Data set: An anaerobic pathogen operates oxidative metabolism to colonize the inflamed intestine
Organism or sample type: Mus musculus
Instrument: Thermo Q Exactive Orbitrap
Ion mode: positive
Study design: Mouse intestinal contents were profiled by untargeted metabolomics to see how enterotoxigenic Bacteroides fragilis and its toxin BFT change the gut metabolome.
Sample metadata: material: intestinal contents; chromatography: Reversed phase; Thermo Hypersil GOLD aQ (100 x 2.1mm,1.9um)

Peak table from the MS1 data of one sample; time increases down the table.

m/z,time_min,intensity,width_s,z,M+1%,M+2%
214.0823,1.06,8.3e5,3,-,-,-
374.2398,1.06,7.9e5,2,-,-,-
245.1357,1.07,1.9e6,2,-,-,-
490.1767,1.07,1.2e6,2,-,-,-
129.0659,1.07,1.2e6,3,-,-,-
310.1132,1.07,1.1e6,5,-,-,-
223.0925,1.07,1.1e6,3,-,-,-
243.1453,1.07,9.6e5,3,-,-,-
213.1235,1.07,8.2e5,3,-,-,-
255.0976,1.07,5.7e6,3,-,-,-
205.1185,1.07,2.9e6,6,-,-,-
202.0711,1.07,2.7e6,3,-,-,-
218.1137,1.07,2.4e6,3,-,-,-
88.0761,1.07,2.3e6,2,-,-,-
175.0715,1.07,1.9e6,3,-,-,-
113.0709,1.07,1.7e6,2,1,16,39
214.1299,1.07,1.5e6,2,-,-,-
133.0738,1.07,1.4e6,3,-,-,-
303.2027,1.07,1.2e6,3,-,-,-
245.1609,1.07,1.1e6,2,-,-,-
249.0718,1.07,1.1e6,3,-,-,-
260.0532,1.07,1.1e6,3,-,-,-
297.1229,1.07,9.6e5,2,-,-,-
138.0546,1.07,9.1e5,2,-,-,-
292.1138,1.07,7.5e5,3,-,-,-
173.0422,1.08,4.0e6,4,-,-,-
369.1504,1.08,2.2e6,3,-,-,-
244.0792,1.08,2.1e6,4,-,-,-
190.1187,1.08,1.3e6,3,-,-,-
192.0867,1.08,1.1e6,3,-,-,-
174.1182,1.08,9.6e5,3,-,-,-
194.0848,1.08,7.9e5,3,-,-,-
246.1085,1.08,7.2e6,4,1,10,-
147.1210,1.08,6.8e6,2,-,-,-
162.0762,1.08,3.5e6,4,-,-,-
184.0640,1.08,3.5e6,3,-,-,-
70.0652,1.08,1.8e6,3,-,-,-
172.0717,1.08,1.8e6,3,-,-,-
249.1082,1.08,1.4e6,4,-,-,-
123.0552,1.08,1.3e6,3,-,-,-
335.1560,1.08,1.3e6,3,-,-,-
208.6528,1.08,1.1e6,3,-,-,-
331.1170,1.08,8.1e5,3,-,-,-
187.0715,1.08,7.6e5,6,-,-,-
148.0969,1.08,5.8e6,3,1,7,-
143.0817,1.08,3.5e6,3,-,-,-
171.0765,1.08,3.3e6,3,-,-,-
245.1133,1.08,2.6e6,3,-,-,-
359.1561,1.08,2.2e6,3,1,17,-
145.1085,1.08,1.9e6,2,-,-,-
310.1761,1.08,1.6e6,2,-,-,-
360.1500,1.08,1.4e6,3,-,-,-
375.2238,1.08,1.3e6,3,-,-,-
321.1292,1.08,1.3e6,4,-,-,-
369.2132,1.08,1.2e6,2,-,-,-
238.0922,1.08,1.2e6,5,-,-,-
112.0574,1.08,9.3e5,3,-,-,-
256.1009,1.08,8.1e5,2,-,-,-
144.0657,1.08,8.1e5,4,-,-,-
168.0868,1.08,8.1e5,4,-,-,-
258.0973,1.08,8.0e5,3,-,-,-
196.0718,1.08,7.9e5,4,-,-,-
152.1051,1.08,7.3e5,2,-,-,-
204.0868,1.09,8.0e6,4,1,9,-
222.0973,1.09,4.1e6,4,1,10,-
219.0977,1.09,4.1e6,4,-,-,-
191.1027,1.09,3.2e6,4,1,10,-
174.1126,1.09,2.0e6,3,-,-,-
286.1761,1.09,1.3e6,2,-,-,-
228.0979,1.09,1.2e6,8,-,-,-
239.1390,1.09,9.8e5,3,-,-,-
522.2031,1.09,8.3e5,4,-,-,-
160.0969,1.09,5.1e6,4,1,9,-
198.0875,1.09,3.3e6,3,-,-,-
320.1452,1.09,2.7e6,4,1,14,-
186.0762,1.09,1.7e6,4,-,-,-
238.1550,1.09,1.3e6,3,-,-,-
357.1516,1.09,1.3e6,2,-,-,-
260.0878,1.09,8.9e5,5,-,-,-
329.1567,1.09,8.1e5,2,-,-,-
474.1828,1.09,8.0e5,5,-,-,-
391.1871,1.09,7.9e5,2,-,-,-
337.1605,1.09,7.8e5,2,-,-,-
346.0881,1.09,7.5e5,5,-,-,-
140.0707,1.10,8.1e6,2,1,8,-
263.0874,1.10,2.4e6,5,1,9,-
190.1439,1.10,2.2e6,2,-,-,-
72.0808,1.10,2.0e6,2,-,-,-
173.0922,1.10,1.2e6,4,-,-,-
200.1031,1.10,1.1e6,3,-,-,-
211.0714,1.10,1.1e6,3,-,-,-
294.1813,1.10,9.1e5,2,-,-,-
288.1077,1.10,9.0e5,3,-,-,-
203.1140,1.10,8.6e5,2,-,-,-
162.1126,1.10,6.6e6,3,1,8,-
238.0381,1.10,5.1e6,5,1,10,-
112.0505,1.10,4.5e6,2,-,-,-
220.0817,1.10,2.1e6,6,-,-,-
191.0486,1.10,2.0e6,3,-,-,-
201.0871,1.10,1.9e6,4,-,-,-
